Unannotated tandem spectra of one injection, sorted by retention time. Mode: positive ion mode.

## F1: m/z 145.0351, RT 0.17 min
#Mass	Height [%]
56.9652	4
62.9294	3
84.9597	100
97.0076	6
102.9702	33
120.9808	20
121.9660	17
122.0192	60
138.9911	3

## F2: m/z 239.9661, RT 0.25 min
#Mass	Height [%]
51.0695	3
84.9598	39
89.0597	5
90.9766	100
102.9703	7
120.9810	5
196.2264	4
216.9500	21
234.9606	48

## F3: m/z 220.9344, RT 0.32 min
#Mass	Height [%]
56.0791	5
84.9598	8
90.9766	100
101.9686	5
174.9851	24
196.9403	11
198.0002	6
210.0828	5

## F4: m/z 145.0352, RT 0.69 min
#Mass	Height [%]
56.9653	4
62.9294	4
84.9598	100
85.9631	2
97.0077	7
102.9703	34
120.9808	23
121.9661	24
122.0192	77
138.9913	3

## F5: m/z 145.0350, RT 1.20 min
#Mass	Height [%]
56.9652	4
62.9294	3
84.9597	100
85.9631	2
97.0075	6
102.9702	32
120.9807	22
121.9660	17
122.0192	70
138.9913	3

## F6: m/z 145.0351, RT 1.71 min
#Mass	Height [%]
56.9653	3
84.9598	100
85.9632	2
97.0075	6
102.9702	32
103.9556	2
120.9808	22
121.9661	16
122.0192	69
138.9915	3

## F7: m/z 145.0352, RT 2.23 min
#Mass	Height [%]
56.9652	4
62.9293	2
84.9598	100
85.9632	2
97.0076	7
102.9703	34
120.9808	24
121.9660	15
122.0192	73
138.9914	3

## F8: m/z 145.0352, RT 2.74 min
#Mass	Height [%]
56.9652	5
62.9294	3
84.9598	100
85.9634	2
97.0075	6
102.9702	34
120.9808	22
121.9661	13
122.0192	69
138.9913	3

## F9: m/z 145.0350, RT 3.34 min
#Mass	Height [%]
56.9652	4
62.9294	4
84.9597	100
85.9631	3
97.0076	7
102.9702	31
103.9555	2
120.9807	25
121.9661	30
122.0192	82
138.9910	3

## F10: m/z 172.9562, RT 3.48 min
#Mass	Height [%]
84.9596	4
89.9397	2
90.9031	14
99.0032	10
107.9506	8
113.9637	2
122.0192	54
125.9612	10
130.9663	19
131.9299	7
132.0035	15
148.9769	47
149.9404	39
149.9607	2
150.0141	100
167.9509	5

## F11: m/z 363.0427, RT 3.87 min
#Mass	Height [%]
63.8870	3
198.0552	5
208.0395	21
226.0498	7
271.8809	3
317.0374	6
335.0486	27
353.0597	100
354.0626	5
363.0429	56

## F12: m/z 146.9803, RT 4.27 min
#Mass	Height [%]
64.9275	16
65.0829	2
83.0128	5
84.9598	27
86.9558	3
88.9526	12
92.0181	3
97.0076	15
102.9703	5
105.9538	5
106.9631	4
120.9810	3
122.0191	14
123.0223	4
123.9643	100
124.0149	68
124.9743	4
130.0080	3
142.0253	12

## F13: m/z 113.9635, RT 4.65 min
#Mass	Height [%]
55.9349	2
60.0450	2
60.9581	2
62.0242	2
68.0499	2
70.0656	5
71.0293	100
72.0813	2
72.9373	60
80.0345	35
90.9476	39
91.0009	6
91.0573	17
95.0604	2
96.0807	14
99.0058	4
100.0245	6
108.9582	13
113.9636	8

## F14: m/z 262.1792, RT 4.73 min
#Mass	Height [%]
58.0656	24
72.0739	4
84.9596	11
88.9051	4
90.9765	38
105.0330	5
119.0841	5
262.1796	100

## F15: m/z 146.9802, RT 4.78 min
#Mass	Height [%]
64.9276	17
64.9551	3
83.0131	4
84.9597	19
88.9527	10
97.0077	10
102.9701	3
102.9899	3
105.9539	8
120.9807	4
122.0195	12
123.0225	4
123.9643	100
124.0148	55
142.0252	15
146.9809	3

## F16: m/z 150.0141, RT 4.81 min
#Mass	Height [%]
56.9903	3
67.9354	7
78.9360	3
86.9923	3
87.0036	4
88.1114	4
89.0596	3
90.8612	3
95.0312	3
97.0078	5
99.0032	32
100.0243	20
105.0032	12
105.0337	5
107.9506	4
122.0192	100
122.0969	4
125.9612	13
128.0192	40
129.9992	3
130.9668	3
132.0037	6
133.0756	3
144.9826	6
146.0301	12
150.0142	86

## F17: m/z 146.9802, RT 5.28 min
#Mass	Height [%]
64.9276	17
84.9598	6
88.9526	5
97.0076	2
105.9536	8
122.0192	5
123.9643	100
124.0148	28
142.0256	6
146.9807	4

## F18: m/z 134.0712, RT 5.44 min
#Mass	Height [%]
51.9406	2
71.0295	9
80.0347	4
84.9598	5
89.0020	2
90.0007	24
91.0006	11
95.0728	2
98.0073	3
99.0060	17
100.0055	3
105.0697	3
115.9650	2
118.0405	2
134.0712	100

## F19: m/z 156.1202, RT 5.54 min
#Mass	Height [%]
53.9395	7
56.9653	10
58.0657	5
72.9373	17
74.0968	4
74.9312	4
74.9377	7
77.0419	14
84.9598	2
90.9477	7
92.9483	3
93.0366	6
105.0730	100
108.9582	3
113.9637	23
115.9640	20
121.0682	4
126.9553	6
128.0889	4
131.9741	16
132.9768	4
133.1043	23
133.9500	3
133.9745	11
144.9655	6
151.9604	4

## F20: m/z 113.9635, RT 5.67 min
#Mass	Height [%]
71.0293	100
72.9373	25
74.0603	3
80.0345	37
90.0006	4
90.9476	16
91.0010	6
91.0571	3
95.0604	4
96.0809	6
99.0059	4
100.0060	5
100.0243	5
108.9584	6
113.9636	4

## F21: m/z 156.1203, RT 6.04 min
#Mass	Height [%]
53.9396	4
56.9651	5
58.0656	2
72.9374	10
74.9377	5
77.0419	13
81.0004	3
87.0622	4
90.9475	5
92.9482	3
93.0366	8
105.0730	100
106.0720	3
113.9636	12
115.9640	17
121.0677	4
123.0835	4
126.9554	5
128.0890	3
131.9741	9
132.9759	2
133.1042	27
133.9503	4
133.9744	8
144.9658	5

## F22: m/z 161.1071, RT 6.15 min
#Mass	Height [%]
55.9349	4
57.9947	4
72.9378	4
80.9451	16
84.9596	22
98.9549	4
100.0242	25
101.8553	4
102.9705	4
105.0335	5
113.9630	7
116.9660	54
118.0346	9
122.0711	10
138.0344	5
139.9821	100
140.0297	42
140.9828	5
141.0244	6
146.0710	5

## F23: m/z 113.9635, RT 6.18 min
#Mass	Height [%]
60.0448	3
62.0242	3
69.0450	2
70.0654	2
71.0293	100
72.0810	3
72.9373	18
74.0602	3
80.0345	35
90.0006	7
90.9476	10
91.0008	10
91.0572	2
95.0604	4
96.0808	4
99.0058	6
100.0059	4
100.0243	5
108.9581	4
113.9636	3

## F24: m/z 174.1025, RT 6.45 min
#Mass	Height [%]
61.9864	3
74.9310	5
84.9598	9
90.9479	4
92.9001	5
92.9495	6
99.0029	8
102.9706	4
113.9643	4
122.0192	65
125.9614	5
126.9551	5
130.9664	15
132.0037	16
133.9286	6
134.0707	7
144.9659	7
148.0868	4
148.9772	42
149.9785	6
150.0142	100
150.9743	5
151.0181	6
151.9394	36
159.9688	5
160.0040	4
174.1010	36

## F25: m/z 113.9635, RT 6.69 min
#Mass	Height [%]
59.0608	2
62.0241	3
68.0498	2
69.0450	2
71.0293	100
72.9373	9
80.0345	33
90.0008	6
90.9476	6
91.0007	9
91.0573	2
95.0602	5
96.0806	3
99.0058	6
100.0061	4
100.0241	4
108.9584	2

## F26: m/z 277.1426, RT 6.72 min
#Mass	Height [%]
55.9349	8
69.8826	5
82.8828	4
119.0913	4
149.0231	63
169.9326	8
183.9124	4
195.9113	4
201.9229	9
203.9401	4
213.9225	100
229.9942	4
231.9326	27
236.9383	17
253.8819	5
277.1434	5

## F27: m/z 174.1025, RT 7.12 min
#Mass	Height [%]
84.9598	9
92.9498	7
99.0030	7
107.9508	6
116.9721	4
122.0192	48
125.9611	4
126.9553	5
130.0395	5
130.9665	18
132.0038	6
132.9029	5
133.9301	5
144.9660	7
148.9771	37
149.9410	5
150.0141	67
150.9725	5
151.9405	43
169.9512	5
174.1020	100

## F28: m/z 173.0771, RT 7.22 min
#Mass	Height [%]
71.9292	3
72.9372	3
89.9399	14
90.9030	8
90.9475	3
99.0033	12
100.1120	6
107.9504	15
122.0191	63
125.9609	27
128.1432	2
130.9663	37
131.9297	2
132.0034	15
145.0348	3
148.9769	100
149.9404	19
149.9606	3
149.9799	14
150.0141	95
166.9873	2
173.0808	42

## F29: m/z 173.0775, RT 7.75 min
#Mass	Height [%]
71.9296	3
89.9397	10
90.9030	8
90.9474	3
99.0032	5
100.1119	14
107.9503	18
122.0193	53
125.9609	26
128.1429	4
130.9662	33
131.9295	4
132.0035	14
145.0758	3
148.9770	100
149.9403	22
149.9785	12
150.0142	74
173.0812	58

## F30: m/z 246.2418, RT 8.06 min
#Mass	Height [%]
66.0745	4
71.0344	4
73.0505	5
78.9741	4
124.0868	95
128.9507	24
132.9828	6
146.9615	21
163.8847	5
176.9720	73
194.9822	43
204.9669	12
217.9983	6
246.2423	100

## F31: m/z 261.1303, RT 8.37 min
#Mass	Height [%]
70.8988	4
73.0032	4
90.9766	82
158.8235	5
174.1268	6
237.9082	19
261.1309	100

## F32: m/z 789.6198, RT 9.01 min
#Mass	Height [%]
60.0811	2
86.0964	11
124.9998	4
184.0732	100
185.0769	10

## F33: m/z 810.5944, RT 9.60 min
#Mass	Height [%]
51.9621	3
56.0251	3
67.0546	4
86.0964	53
125.9167	5
146.9816	100
184.0732	77
309.9117	5
627.5234	18
628.5220	5

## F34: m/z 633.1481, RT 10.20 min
#Mass	Height [%]
51.0537	5
73.0474	9
89.9462	6
91.0573	77
189.0799	7
223.0639	12
287.0070	12
289.0063	13
301.0602	10
357.0671	36
358.0699	28
359.0662	15
377.0797	8
420.4149	10
447.3469	10
455.4242	8
633.1469	100

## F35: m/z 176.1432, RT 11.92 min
#Mass	Height [%]
64.9343	4
112.1135	5
176.1431	100

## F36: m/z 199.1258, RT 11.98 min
#Mass	Height [%]
52.9418	3
56.9266	3
58.9822	2
74.0966	4
90.9766	29
158.1536	15
169.0791	20
181.1153	100
182.1168	4
199.1259	18

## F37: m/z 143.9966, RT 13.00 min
#Mass	Height [%]
56.9652	13
62.9294	3
70.0128	12
79.0180	100
81.0143	2
84.9597	10
88.0231	62
97.0284	2
102.9701	3
121.9660	14

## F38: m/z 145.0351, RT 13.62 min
#Mass	Height [%]
56.9652	4
84.9598	100
85.9630	3
97.0076	5
102.9702	32
120.9808	19
121.9661	11
122.0192	56
138.9913	4

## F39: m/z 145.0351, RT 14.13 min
#Mass	Height [%]
56.9652	4
62.9294	6
84.9597	100
85.9631	3
97.0076	6
102.9702	33
103.9554	2
120.9807	21
121.9660	34
122.0191	64
138.9910	3

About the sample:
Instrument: Q Exactive
This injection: method: Luna 1.6 um C18 Polar; run type: blank
Title: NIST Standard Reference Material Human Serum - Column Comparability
